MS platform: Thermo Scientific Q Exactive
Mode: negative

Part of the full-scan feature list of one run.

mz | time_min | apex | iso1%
225.054 | 12.52 | 1.8e5 | -
373.125 | 12.52 | 1.2e5 | -
395.105 | 12.52 | 6.9e4 | -
147.039 | 12.52 | 6.5e4 | -
165.050 | 12.52 | 6.4e4 | -
128.004 | 12.52 | 5.9e4 | -
183.102 | 12.52 | 4.3e4 | -
212.068 | 12.54 | 3.4e5 | -
158.939 | 12.54 | 1.1e5 | -
379.382 | 12.54 | 1.0e5 | -
95.025 | 12.54 | 9.6e4 | -
116.111 | 12.54 | 8.5e4 | -
74.015 | 12.54 | 7.9e4 | -
169.087 | 12.54 | 7.6e4 | -
114.056 | 12.54 | 7.2e4 | -
130.134 | 12.54 | 6.3e4 | -
262.123 | 12.57 | 1.4e5 | -
168.041 | 12.57 | 1.1e5 | -
322.144 | 12.57 | 1.1e5 | -
298.099 | 12.57 | 1.0e5 | -
134.865 | 12.57 | 8.6e4 | -
116.035 | 12.57 | 5.3e4 | -
262.069 | 12.57 | 4.3e4 | -
106.022 | 12.57 | 4.2e4 | -
145.070 | 12.57 | 4.1e4 | -
247.948 | 12.59 | 9.0e4 | -
331.097 | 12.59 | 6.7e4 | -
213.186 | 12.59 | 6.1e4 | -
244.113 | 12.61 | 4.5e5 | -
197.040 | 12.61 | 1.8e5 | -
289.050 | 12.61 | 1.2e5 | -
245.218 | 12.61 | 1.1e5 | -
207.058 | 12.61 | 1.0e5 | -
145.030 | 12.61 | 9.2e4 | -
265.002 | 12.61 | 4.1e4 | -
157.123 | 12.64 | 4.0e5 | -
92.062 | 12.64 | 1.3e5 | -
196.073 | 12.64 | 8.2e4 | -
346.116 | 12.64 | 7.3e4 | -
475.133 | 12.64 | 6.1e4 | -
245.043 | 12.66 | 4.0e5 | -
186.103 | 12.66 | 2.5e5 | -
285.001 | 12.66 | 1.1e5 | -
86.025 | 12.66 | 8.9e4 | -
377.130 | 12.66 | 7.4e4 | -
248.973 | 12.66 | 6.7e4 | -
392.141 | 12.66 | 6.6e4 | -
119.009 | 12.66 | 4.3e4 | -
225.026 | 12.66 | 4.0e4 | -
135.045 | 12.68 | 2.2e5 | -
234.048 | 12.68 | 1.9e5 | -
221.159 | 12.68 | 1.0e5 | -
142.051 | 12.68 | 7.0e4 | -
236.045 | 12.68 | 6.1e4 | -
116.112 | 12.68 | 6.0e4 | -
224.803 | 12.68 | 4.4e4 | -
173.082 | 12.68 | 4.2e4 | -
368.096 | 12.68 | 4.1e4 | -
116.972 | 12.71 | 1.7e5 | -
135.971 | 12.73 | 1.8e5 | -
219.037 | 12.73 | 9.9e4 | -
102.056 | 12.76 | 1.0e5 | -
121.032 | 12.76 | 7.5e4 | -
185.157 | 12.78 | 6.6e4 | -
233.053 | 12.78 | 5.0e4 | -
261.067 | 12.81 | 3.0e5 | -
118.969 | 12.81 | 5.7e4 | -
246.056 | 12.83 | 1.0e5 | -
157.050 | 12.83 | 5.0e4 | -
119.947 | 12.90 | 8.8e4 | -
188.939 | 12.95 | 4.2e4 | -
112.985 | 12.98 | 1.1e5 | -
162.960 | 12.98 | 4.4e4 | -
359.125 | 13.05 | 3.0e5 | 20
381.107 | 13.05 | 5.4e4 | -
197.054 | 13.07 | 1.4e5 | -
200.029 | 13.07 | 1.1e5 | -
301.135 | 13.07 | 1.1e5 | -
97.041 | 13.07 | 1.1e5 | -
173.010 | 13.07 | 4.3e4 | -
145.014 | 13.12 | 2.6e5 | 5
232.979 | 13.12 | 8.9e4 | -
116.035 | 13.12 | 5.0e4 | -
122.025 | 13.12 | 4.7e4 | -
140.964 | 13.15 | 9.3e4 | -
159.066 | 13.15 | 4.6e4 | -
127.001 | 13.15 | 4.3e4 | -
78.919 | 13.15 | 4.2e4 | -
99.006 | 13.17 | 3.3e5 | -
116.112 | 13.17 | 4.0e4 | -
77.015 | 13.20 | 2.3e5 | -
357.109 | 13.20 | 1.5e5 | 19
101.981 | 13.20 | 5.0e4 | -
115.004 | 13.22 | 2.3e5 | -
154.947 | 13.22 | 2.3e5 | -
181.009 | 13.22 | 1.8e5 | -
143.991 | 13.22 | 1.7e5 | -
283.028 | 13.22 | 1.0e5 | -
270.942 | 13.22 | 5.5e4 | -
338.999 | 13.22 | 5.5e4 | -
322.967 | 13.22 | 5.1e4 | -
236.971 | 13.22 | 4.8e4 | -
203.023 | 13.25 | 1.8e5 | -
204.970 | 13.25 | 1.5e5 | -
246.981 | 13.25 | 1.4e5 | -
256.995 | 13.25 | 1.2e5 | -
140.963 | 13.25 | 1.0e5 | -
90.971 | 13.25 | 8.3e4 | -
381.009 | 13.25 | 6.5e4 | -
286.974 | 13.25 | 5.1e4 | -
116.035 | 13.25 | 4.4e4 | -
223.020 | 13.27 | 1.8e5 | -
132.982 | 13.27 | 1.6e5 | -
299.006 | 13.27 | 1.4e5 | -
145.062 | 13.27 | 6.6e4 | -
263.012 | 13.27 | 4.9e4 | -
365.031 | 13.27 | 4.5e4 | -
236.992 | 13.27 | 4.0e4 | -
313.931 | 13.30 | 1.1e5 | -
141.071 | 13.30 | 1.0e5 | -
173.957 | 13.30 | 6.0e4 | -
220.996 | 13.30 | 5.2e4 | -
234.976 | 13.32 | 1.2e5 | -
210.931 | 13.32 | 5.2e4 | -
80.917 | 13.32 | 4.7e4 | -
218.006 | 13.34 | 1.5e5 | -
298.022 | 13.34 | 5.0e4 | -
342.065 | 13.34 | 4.7e4 | -
186.052 | 13.34 | 4.7e4 | -
118.092 | 13.37 | 3.3e5 | -
145.050 | 13.37 | 2.6e5 | -
88.040 | 13.37 | 1.5e5 | -
208.934 | 13.37 | 1.4e5 | -
222.036 | 13.37 | 1.3e5 | -
282.057 | 13.37 | 1.1e5 | -
202.029 | 13.37 | 7.7e4 | -
358.043 | 13.37 | 6.0e4 | -
303.055 | 13.37 | 5.3e4 | -
314.946 | 13.37 | 4.2e4 | -
176.009 | 13.39 | 1.8e5 | -
341.094 | 13.39 | 1.3e5 | -
174.008 | 13.39 | 8.8e4 | -
178.006 | 13.39 | 6.0e4 | -
417.080 | 13.39 | 5.2e4 | -
281.073 | 13.42 | 1.5e5 | -
335.077 | 13.42 | 9.7e4 | -
302.119 | 13.42 | 7.2e4 | -
137.024 | 13.42 | 7.1e4 | -
422.113 | 13.42 | 6.4e4 | -
275.065 | 13.42 | 4.6e4 | -
535.154 | 13.42 | 4.5e4 | -
541.171 | 13.42 | 4.3e4 | -
303.131 | 13.44 | 1.9e5 | -
400.131 | 13.44 | 1.8e5 | 18
158.043 | 13.44 | 1.3e5 | -
134.047 | 13.44 | 1.2e5 | -
394.114 | 13.44 | 7.6e4 | -
476.117 | 13.44 | 6.2e4 | -
188.056 | 13.44 | 5.9e4 | -
317.049 | 13.44 | 5.2e4 | -
122.024 | 13.44 | 4.8e4 | -
148.906 | 13.44 | 4.0e4 | -
127.897 | 13.46 | 3.2e5 | -
276.040 | 13.46 | 1.7e5 | -
201.071 | 13.46 | 1.5e5 | -
237.109 | 13.46 | 1.2e5 | -
247.990 | 13.46 | 1.1e5 | -
275.056 | 13.46 | 9.9e4 | -
260.062 | 13.46 | 7.4e4 | -
202.033 | 13.46 | 7.3e4 | -
319.099 | 13.46 | 6.8e4 | -
144.066 | 13.46 | 6.3e4 | -
200.041 | 13.46 | 5.7e4 | -
112.040 | 13.46 | 4.8e4 | -
103.957 | 13.46 | 4.5e4 | -
385.131 | 13.49 | 1.8e5 | -
162.068 | 13.49 | 1.8e5 | -
285.120 | 13.49 | 1.5e5 | -
202.026 | 13.49 | 1.5e5 | -
293.016 | 13.49 | 1.2e5 | -
376.110 | 13.49 | 1.1e5 | -
398.123 | 13.49 | 1.1e5 | -
317.129 | 13.49 | 8.2e4 | -
316.052 | 13.49 | 8.1e4 | -
441.193 | 13.49 | 7.4e4 | -
349.119 | 13.49 | 7.0e4 | -
427.164 | 13.49 | 6.7e4 | -
252.978 | 13.49 | 4.4e4 | -
380.051 | 13.49 | 4.0e4 | -
305.079 | 13.51 | 3.3e5 | 10
249.016 | 13.51 | 2.5e5 | -
215.837 | 13.51 | 2.3e5 | -
350.122 | 13.51 | 2.1e5 | -
147.946 | 13.51 | 1.8e5 | -
338.004 | 13.51 | 1.5e5 | -
246.041 | 13.51 | 1.4e5 | -
98.025 | 13.51 | 1.1e5 | -
165.019 | 13.51 | 1.0e5 | -
214.039 | 13.51 | 7.8e4 | -
356.171 | 13.51 | 7.5e4 | -
